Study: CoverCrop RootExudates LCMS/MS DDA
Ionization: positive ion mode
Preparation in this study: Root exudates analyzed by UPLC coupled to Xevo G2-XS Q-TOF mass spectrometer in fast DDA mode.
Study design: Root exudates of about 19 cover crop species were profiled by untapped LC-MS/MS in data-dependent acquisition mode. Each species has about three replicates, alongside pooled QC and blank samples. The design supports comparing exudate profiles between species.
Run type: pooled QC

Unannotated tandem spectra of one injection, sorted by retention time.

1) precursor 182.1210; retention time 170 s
71.0495 154
74.9527 74
77.0455 93
80.0518 99
81.0490 96
81.0682 110
82.0651 71
90.9809 71
94.0743 285
95.0731 118
95.0811 66
95.9732 71
96.0812 173
97.9706 999
100.9613 129
105.0719 91
107.0864 99
108.0843 118
110.0792 96
110.0996 112
116.0520 69
117.0618 107
122.1057 162
123.1199 112
124.0575 69
124.1141 102
136.0505 66
136.0815 203
137.0799 85
140.0585 129
142.0601 102
142.0715 118
147.0058 159
147.0163 181
154.0628 112
168.0716 102

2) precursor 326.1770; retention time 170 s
56.0554 83
70.0638 307
70.0732 119
96.0785 77
98.0618 79
107.0887 73
112.1143 156
116.0664 79
116.0722 154
116.0799 88
120.0471 79
122.0642 90
123.0778 86
136.0837 192
137.0972 129
138.0942 173
148.0749 79
152.0681 83
153.0561 81
154.1304 94
168.1099 98
170.0820 96
180.8753 98
183.0094 77
183.1577 248
213.1266 999
223.1583 88
237.0658 86
252.1153 125
264.0836 86
280.0869 88
281.0909 90
281.1428 125
290.2083 81
295.1123 75
309.1457 92

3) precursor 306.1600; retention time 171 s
99.0447 999
116.1068 66
121.0867 61
122.0988 143
123.0828 79
124.0800 57
126.8506 72
129.0566 103
131.0195 72
134.0735 59
136.0419 61
137.0788 84
146.1030 75
150.1002 55
156.0819 75
157.0868 754
174.0936 95
175.0912 62
180.1083 55
183.0689 57
185.1460 61
186.0583 90
189.0701 151
200.1432 70
205.1066 90
215.1134 103
216.1027 88
217.1275 61
224.0970 79
232.1091 99
243.1132 90
246.0783 83
246.1205 84
250.1414 64
261.1268 59
273.0581 59

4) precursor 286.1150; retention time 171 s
95.0486 197
98.0672 76
108.0842 79
109.0670 127
110.0950 93
111.0878 90
117.0060 79
117.0750 104
119.0468 392
119.0549 359
122.0754 195
122.0933 493
122.1012 999
123.0412 168
123.0480 399
133.0842 123
137.1105 90
140.1080 88
144.1056 151
146.1009 102
147.0486 104
148.0527 74
154.0659 76
160.9932 150
165.0633 90
168.1013 109
172.0958 76
183.1369 88
195.1222 132
204.0861 139
206.1243 120
214.0531 79
231.1214 158
251.1273 115
254.0762 83
268.1949 88

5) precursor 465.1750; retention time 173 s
111.0611 287
114.0525 231
121.0645 268
125.0198 407
126.0616 324
140.1483 231
145.0559 277
148.0071 287
152.9867 259
191.1059 277
197.9588 370
208.0504 333
208.1401 268
242.0425 453
248.0712 231
251.1382 259
254.0894 231
260.0946 240
276.2070 250
281.0799 231
282.1415 250
286.1614 435
310.1552 250
334.1464 305
374.1435 250
374.1990 435
379.0772 240
386.0754 240
393.2567 999
394.2569 546
394.2697 240
400.1592 277
403.0909 342
404.2383 305
448.1781 351
448.2151 287

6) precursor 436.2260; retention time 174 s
127.0827 201
129.0666 149
161.1048 144
167.0778 211
173.0401 144
174.0951 155
176.0697 170
182.0162 160
187.0644 155
201.0673 155
224.0710 258
224.1306 185
233.0970 237
247.1062 134
257.1342 175
266.0980 335
267.1415 170
274.1323 134
275.1460 155
280.1587 464
280.1688 678
281.1533 366
281.1674 216
292.1699 999
298.1198 232
304.0877 155
321.1898 165
327.1121 134
337.0562 191
347.1191 216
377.1533 335
392.1583 273
406.2587 170
415.0461 180
419.2256 383
436.2213 406

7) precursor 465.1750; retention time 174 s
98.0915 289
138.0542 542
144.0793 337
167.1127 554
168.0741 373
175.1558 349
177.0368 843
203.0450 313
204.9892 566
221.0463 313
221.0713 409
228.1328 337
243.0440 542
263.0520 349
266.1916 458
271.1149 434
274.1097 349
280.0658 349
291.1422 566
300.0269 397
301.1273 301
304.2168 494
315.0406 373
341.1336 325
364.1876 361
376.9986 494
377.1580 554
392.1642 434
393.2324 470
403.1962 518
406.2177 506
421.1790 445
422.1944 547
447.1575 337
448.2212 409
465.1718 999

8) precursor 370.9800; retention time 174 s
72.0847 121
91.0572 185
98.0937 100
98.1000 193
100.1176 178
102.0651 209
108.0813 100
112.1144 133
114.0920 999
114.1016 148
123.0857 221
130.0573 119
143.0921 206
147.0875 155
149.0499 230
156.0811 130
160.9924 149
166.1328 142
176.0790 212
178.1271 161
181.0576 191
184.0652 124
192.1366 109
193.1310 155
205.9225 136
206.1331 180
207.1013 124
213.1145 270
219.0844 115
227.1705 239
227.1786 132
244.2111 270
270.1400 182
288.1204 124
353.1771 164
354.2278 158

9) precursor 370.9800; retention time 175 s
98.0968 126
99.1021 94
109.0623 129
111.0462 186
114.0928 909
114.0993 215
116.0749 120
122.0768 123
130.0511 108
134.1197 141
147.0711 97
155.0826 105
159.1142 126
160.1377 97
160.9907 211
162.0955 141
190.0665 129
191.1162 167
192.0191 146
194.0935 108
194.1283 103
196.1013 129
196.1117 97
196.1390 103
197.1203 97
206.1218 131
207.0923 120
208.1408 155
227.1791 999
231.1159 123
232.0514 108
234.1246 97
237.0794 146
238.1223 196
255.9615 97
354.1867 117

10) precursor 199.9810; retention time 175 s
55.0519 106
72.9345 211
78.0414 97
81.0705 75
86.0995 138
89.0402 133
89.9335 85
89.9473 181
94.0663 86
96.0840 78
96.9622 117
98.0963 78
102.0352 342
103.0027 92
104.0270 485
104.0595 83
110.0976 81
113.9752 95
116.0507 320
116.0606 92
116.9354 373
121.0324 92
128.0468 111
128.0605 72
130.0275 526
140.0876 78
144.0431 267
154.0282 75
154.0652 249
154.0745 238
159.0694 92
160.0772 81
172.0413 999
185.0773 139
185.0992 131
187.1086 125

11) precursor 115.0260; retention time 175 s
65.0395 85
70.0573 76
75.0137 106
75.0265 195
87.0261 106
88.0277 76
89.0335 157
89.0419 999
90.0334 89
90.0431 76
100.0168 182

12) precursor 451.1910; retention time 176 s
120.0837 148
134.1205 148
144.0412 97
153.0464 127
173.1053 114
178.1066 152
185.1643 114
189.1429 106
197.9023 106
207.0916 144
226.1173 102
233.9972 106
238.1460 106
241.0516 127
244.1001 127
278.0756 212
287.1663 152
306.0925 97
308.1082 144
350.1885 102
351.1243 102
369.1165 237
371.1803 106
380.8801 102
392.1516 123
393.1026 169
394.2479 186
395.2430 110
405.1915 123
410.1071 140
416.2140 161
420.1486 135
433.3032 123
434.2791 140
443.0040 102
451.1956 999

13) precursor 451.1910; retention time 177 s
123.0470 526
130.0606 578
137.0814 438
142.9357 456
156.0757 473
174.1544 596
179.1167 631
187.0824 841
192.1096 473
218.0568 526
224.1332 438
241.0497 631
253.1646 508
261.0482 981
270.1182 438
275.0898 456
296.1398 596
296.8862 508
299.0225 666
300.1603 456
318.1030 438
322.0591 491
325.2413 578
369.1324 438
391.2051 456
393.1809 754
405.1764 456
415.1449 438
421.2733 666
427.1490 613
433.1882 456
433.2545 456
434.1442 479
434.2000 999
435.1679 771
442.7729 911

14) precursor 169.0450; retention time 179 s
115.0548 999
116.0442 25
116.0531 39
122.0527 24
140.0435 29
140.0513 44
142.0646 124
142.0715 40

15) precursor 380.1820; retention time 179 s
98.9800 350
99.0512 541
101.0602 424
105.0357 392
114.0599 339
136.0857 986
136.1126 435
138.0548 414
164.1020 668
181.0971 371
183.0379 329
192.0287 392
219.1216 392
223.1083 467
231.1511 371
235.1460 594
249.1200 589
252.1414 999
262.1439 446
266.1806 848
275.1698 657
277.1611 403
281.1399 392
282.1247 488
283.1302 594
298.1400 456
316.1349 573
321.2040 350
323.1372 583
332.1785 382
362.2042 477
363.1253 711
363.1965 382
365.1331 382
371.2399 350
380.1824 604

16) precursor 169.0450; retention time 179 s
115.0543 999
116.0540 54
116.0609 33
140.0519 110
142.0647 133
143.0655 39

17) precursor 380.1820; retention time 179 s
87.0525 546
104.0717 430
121.0492 349
122.0244 604
138.0971 314
143.1037 430
143.1150 662
156.0324 349
165.0693 999
166.0220 349
174.1546 360
189.0685 360
206.0880 523
225.1310 452
230.0130 744
232.1078 349
236.9614 790
241.0788 384
248.1025 325
249.0250 360
249.1206 500
270.0738 442
270.0920 476
281.1492 418
289.1516 558
289.1704 430
311.8435 360
321.1616 720
334.0831 384
334.2270 639
336.1913 523
339.1138 453
345.0525 476
363.1919 488
364.1947 325
380.1848 953

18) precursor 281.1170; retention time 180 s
72.0455 331
86.0661 218
102.0594 450
107.0541 286
114.0934 341
121.0710 282
123.0956 259
130.0682 182
134.0964 493
134.1041 365
135.0796 204
135.1009 999
135.1100 223
136.0405 204
143.0853 227
148.0615 295
149.0180 186
149.0998 213
162.0534 331
165.0575 304
166.0847 241
178.0141 191
181.0141 365
183.0492 236
184.0670 286
190.1184 232
193.0859 282
199.0232 218
199.0718 186
203.1598 223
223.0834 218
235.1473 223
236.1627 186
253.1688 381
263.1762 272
263.2093 232

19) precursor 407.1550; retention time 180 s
98.0591 272
112.1093 357
114.0975 323
120.0853 298
124.0798 400
125.0818 391
159.0649 443
160.0561 802
160.0652 264
161.0336 281
168.0673 349
195.0869 281
199.0934 272
212.1488 306
234.0877 289
234.1554 323
234.1722 434
245.0651 255
254.1564 357
257.1303 315
259.0963 264
262.1516 349
263.0138 289
264.1246 349
281.0733 374
291.1205 306
293.1525 272
344.1806 511
346.1724 349
347.0971 306
347.1667 408
361.0354 323
361.0530 999
362.0657 340
373.1605 298
384.3093 289

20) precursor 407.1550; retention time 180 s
96.0882 678
115.0908 452
123.0532 801
139.0464 999
145.0423 273
155.0467 386
155.1307 415
157.0772 301
157.0932 330
172.1390 311
174.1443 368
174.1546 292
175.0643 396
179.0854 283
196.1082 518
201.1111 707
217.0935 368
229.1360 273
233.1674 478
238.1165 311
242.0982 349
257.1011 415
264.1129 386
264.1258 311
278.0403 358
281.1662 443
289.1352 509
302.1429 283
310.1583 537
322.1328 424
325.0362 283
347.1140 358
356.2567 386
361.0461 886
390.1507 415
390.1699 546

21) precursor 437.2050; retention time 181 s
109.1012 85
128.0900 135
130.0523 120
142.0932 112
144.0981 74
147.0717 88
152.0308 74
155.0721 94
159.0040 103
166.0948 88
174.1072 265
195.1128 100
220.9993 88
231.1110 185
235.0867 82
240.1044 144
263.1061 76
280.1653 318
292.1545 126
292.1768 303
293.1154 91
304.1035 85
305.1066 118
308.7851 82
317.0861 97
348.1718 121
356.0787 82
363.1657 115
365.0288 100
379.2561 79
394.2397 88
397.1470 100
419.1415 97
419.1947 127
420.1306 115
437.2082 999

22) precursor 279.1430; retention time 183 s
72.0431 65
72.0479 45
133.0742 39
134.0961 85
136.0774 20
146.0653 163
173.0465 26
173.0560 23
192.1052 24
201.0474 999
202.0511 58
204.1432 21
245.1410 33
262.1434 20
262.1561 27

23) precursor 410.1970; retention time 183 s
113.1173 603
120.0850 368
164.1282 311
174.1562 443
177.1000 254
183.0442 273
187.0568 330
195.0793 264
197.1051 320
201.1285 481
203.1344 999
206.0519 311
213.1259 273
220.1668 339
222.0902 569
235.1445 603
237.1209 386
254.1353 452
261.1021 405
261.1270 283
262.1139 311
262.1269 273
262.1552 416
264.1597 334
267.1094 292
269.1467 264
311.1262 556
330.1132 264
340.1885 481
350.1307 320
350.2179 283
351.2070 748
364.2266 320
366.1569 339
368.2088 669
393.1398 368

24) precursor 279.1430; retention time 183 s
72.0436 59
121.0719 32
133.0671 21
134.0970 25
146.0649 110
173.0522 40
179.0966 22
201.0473 999
202.0509 112
215.1252 20
220.1431 24
262.1446 31

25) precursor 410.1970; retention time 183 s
114.0931 566
135.0843 528
145.0957 547
148.1177 622
155.0952 999
180.0564 566
197.1037 528
207.0426 509
210.1962 962
213.1445 622
220.1659 566
225.0949 509
234.1138 528
236.0472 547
238.1011 829
238.1116 547
240.1479 509
251.0959 566
259.0934 547
261.0392 509
265.1801 566
266.0598 528
267.0878 593
267.1014 697
268.0825 679
277.1402 528
279.1379 622
282.1382 547
291.1154 528
294.1022 528
306.1622 528
310.1030 566
375.1606 528
392.2331 679
393.1582 811
393.1794 641

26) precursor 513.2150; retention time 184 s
141.0652 71
143.1037 56
147.1162 63
152.1161 56
154.1338 99
180.0752 82
193.0612 54
209.0972 58
212.0359 54
213.1589 54
214.0419 65
214.0806 157
218.1440 58
228.1323 56
229.1649 155
232.0728 58
241.0838 116
242.0952 60
242.1863 60
261.9740 69
265.0537 54
267.0919 75
267.1042 311
268.1105 185
316.1431 78
323.2338 71
333.1073 86
379.2744 75
390.1598 316
390.1767 999
391.1638 102
391.1794 163
437.2258 65
460.2837 54
469.2365 80
496.2856 75

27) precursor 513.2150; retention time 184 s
72.0869 94
100.1096 61
114.0883 61
129.1008 64
141.0207 75
184.0744 61
196.9780 82
208.0663 61
219.0875 108
220.1258 61
222.1627 354
224.1033 80
229.1540 138
256.1362 70
267.1046 530
267.1170 180
282.1402 145
298.1087 73
311.1199 96
344.0811 63
344.6596 68
347.1915 94
363.1850 70
364.1576 61
372.1616 103
378.1571 66
384.1042 105
390.1681 999
390.1882 320
391.1751 363
392.1931 61
398.2190 94
412.1270 77
441.2675 68
459.0790 101
492.2053 84

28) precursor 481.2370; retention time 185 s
159.0932 95
171.0369 91
174.1447 81
199.0351 95
225.0905 173
232.0762 95
244.1407 85
246.1684 85
248.1299 149
251.1352 95
253.1214 139
254.0551 196
265.1103 176
271.1263 279
275.0193 102
290.1156 91
301.0772 224
318.1570 118
352.1397 98
353.1838 152
358.1538 85
366.1719 166
382.2141 81
383.1726 85
387.1691 105
389.1140 85
417.2411 88
418.0665 85
427.7046 91
443.2729 122
445.1642 112
463.2249 230
463.2542 999
464.1267 95
464.2221 166
466.1735 91

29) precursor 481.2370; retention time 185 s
112.0843 83
122.0384 93
122.0718 105
123.0859 121
140.0710 99
147.0786 121
158.1156 89
165.1418 89
235.1687 86
251.1269 137
251.1376 156
252.1019 112
267.1655 176
271.1216 201
271.1338 163
288.1477 93
295.2010 99
309.1891 115
311.9631 89
337.1707 128
358.0977 96
362.1776 102
366.1746 108
367.1387 105
376.0886 89
382.1780 124
383.1846 80
393.1464 108
403.2024 105
445.2485 105
452.2556 121
463.1958 102
463.2446 999
463.2717 201
464.2515 131
465.2741 144

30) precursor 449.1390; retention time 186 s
117.0708 218
127.0744 205
151.0928 231
153.0896 231
161.0834 211
161.1028 178
190.0713 251
192.1166 192
204.0656 218
216.1012 200
221.0750 172
222.1259 205
224.1778 218
238.0791 225
268.0960 198
274.1345 178
290.1856 211
292.1661 357
295.1146 178
314.1942 185
316.1419 251
317.1166 999
326.1834 185
327.0922 502
332.2201 238
336.1904 363
359.1353 317
374.2023 218
384.1248 225
390.2231 238
391.2293 178
406.2080 172
409.2134 178
413.1627 198
429.4012 185
431.1725 258

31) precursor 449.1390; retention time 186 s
86.0903 263
98.0991 294
112.1122 273
116.0524 421
133.0757 252
134.0975 326
136.0745 400
147.0773 284
151.0811 294
161.0981 263
174.0871 578
184.1435 284
193.0373 263
216.0671 452
217.1680 494
228.1073 410
229.1187 452
231.1503 305
245.0744 999
246.1684 263
263.1247 263
274.1529 263
312.0956 315
317.1324 776
318.0965 263
318.1283 315
330.0164 379
339.1418 347
350.2349 273
355.3686 336
379.3268 368
395.1843 284
431.1847 536
432.2487 610
433.1213 336
433.1685 505

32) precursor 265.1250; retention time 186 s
55.0589 50
72.0800 120
72.0851 110
91.0503 86
93.0740 84
95.0925 50
96.0828 68
104.0610 58
107.0470 46
107.0761 66
107.0906 60
120.0831 999
134.0957 334
135.0975 68
136.0842 46
138.0581 94
149.1183 51
150.1260 78
153.1077 132
160.1241 68
161.1136 61
162.0979 65
163.1174 74
164.1082 114
166.0825 74
177.1102 94
177.9935 91
178.1630 48
178.9930 69
180.1022 74
183.0366 121
188.1510 63
193.1356 69
214.1153 50
247.1403 53
248.0942 74

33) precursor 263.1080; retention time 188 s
70.0670 92
91.0563 49
94.0790 35
98.1032 25
103.0535 140
104.0639 40
108.0843 31
116.0691 249
118.0703 28
120.0803 999
120.0925 136
121.0857 71
131.0866 25
132.0806 23
132.0899 36
133.0912 35
134.0974 39
134.1083 35
135.0593 22
135.0934 23
135.1030 61
136.0795 30
144.0800 34
146.0956 29
149.0790 30
156.1449 31
163.0526 25
163.1031 60
172.1127 27
179.0914 27
179.0991 23
201.1467 28
203.1209 33
204.1369 43
218.1186 22
235.1321 25

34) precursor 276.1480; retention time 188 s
69.0511 49
70.0675 87
80.0498 51
81.0734 164
98.0959 158
101.0598 999
102.0683 86
106.0740 98
120.0801 112
121.0853 285
121.0972 145
129.0746 84
138.1411 119
148.0780 115
156.1397 531
162.0945 87
173.1177 51
174.0919 63
174.1239 147
183.1195 63
188.1056 56
190.0968 73
194.0803 75
195.0774 61
212.0999 52
212.1134 73
213.1413 52
216.1396 70
216.1703 87
218.0462 51
225.0423 98
228.1084 65
231.0810 70
258.1353 164
258.1508 128
276.1487 98

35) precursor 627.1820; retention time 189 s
140.0697 85
177.0535 169
301.0769 296
301.0854 156
319.0845 134
319.1036 124
321.1357 141
345.0022 99
349.1455 141
367.2249 78
380.0833 152
388.0703 145
393.2442 102
424.1505 85
440.1579 155
460.1852 116
463.1267 218
463.1409 113
464.1424 198
465.7236 173
481.1388 999
482.1220 134
482.1428 175
485.1642 127
489.7939 92
494.0374 92
536.3297 81
553.0098 92
585.2289 81
609.1820 321
610.0904 109
610.2095 148
611.1782 138
615.3635 124
618.2084 88
621.2639 102

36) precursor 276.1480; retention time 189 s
70.0756 129
84.0521 115
84.0822 116
98.0957 68
98.1037 93
100.1226 67
101.0588 999
101.0682 198
114.0885 89
116.1105 85
121.0869 306
134.0938 92
138.1294 80
146.0923 67
147.0527 67
150.0936 61
156.1395 666
160.0842 62
160.1141 85
163.1018 105
164.1026 72
174.1481 84
179.1004 92
186.0644 93
187.1267 79
188.1408 75
190.1186 95
216.1040 74
216.1601 103
217.1500 88
220.1315 118
230.1855 62
231.0988 67
258.1173 108
260.1693 141
274.0952 64

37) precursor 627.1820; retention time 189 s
143.1160 67
211.0765 57
221.0839 57
270.1031 70
297.1134 67
301.0674 248
309.1374 61
319.0958 173
335.0965 59
367.1339 144
390.0965 85
392.6846 100
412.1157 54
413.9772 70
463.1411 56
464.1372 83
465.1060 74
465.1703 67
479.6756 59
481.1421 999
482.1401 199
482.1560 84
527.8940 72
542.1007 76
545.2305 70
546.1203 59
562.2008 120
563.2590 83
565.2206 224
581.2138 83
583.2894 81
592.1541 72
609.1719 86
609.1885 88
610.1813 122
610.2224 196

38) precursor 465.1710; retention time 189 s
109.0702 157
123.0495 262
148.0706 230
152.1058 147
157.0832 230
159.0418 136
184.0996 136
210.1133 173
233.0713 340
234.1622 136
235.1317 147
242.0764 173
254.1349 141
260.1016 199
269.9597 147
272.2040 152
301.0835 147
302.1837 199
302.2023 277
318.2332 272
321.1317 147
334.1186 267
336.1096 220
337.0490 241
340.1287 183
375.2255 162
377.1471 141
393.2489 999
405.2498 220
406.2507 246
406.2693 147
408.2584 157
413.1827 209
420.0219 188
447.1778 141
448.1555 162

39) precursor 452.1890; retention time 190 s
121.0890 633
135.0499 516
144.1097 666
152.0576 416
175.1513 400
186.0870 416
188.0823 416
193.0685 416
196.1209 633
198.1513 450
206.1246 416
209.0804 400
213.1172 661
220.0408 450
221.0551 416
247.1430 483
249.0724 533
259.0950 433
264.7419 466
278.0285 466
296.1493 500
308.1248 416
326.0999 466
329.9707 416
332.0818 999
332.1190 783
336.1369 500
364.2177 899
365.2132 533
385.6512 599
392.1230 500
398.2195 866
399.1586 649
399.1926 550
436.0750 716
436.1439 533

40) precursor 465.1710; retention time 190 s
97.0638 119
159.1140 89
171.0844 102
175.1304 157
177.0329 112
207.1133 89
208.1610 102
213.0886 177
213.1621 177
223.0632 95
224.0702 194
263.1486 215
267.1338 102
270.1205 116
278.0474 92
288.1290 211
292.1336 95
300.0449 129
300.1596 194
301.0707 102
305.1108 123
321.1536 89
323.1146 112
331.1388 208
339.1347 89
345.1421 133
351.1004 95
356.2286 89
367.2463 102
393.2447 861
393.2604 999
394.2697 106
396.1877 123
402.6628 150
405.2407 293
424.9482 201
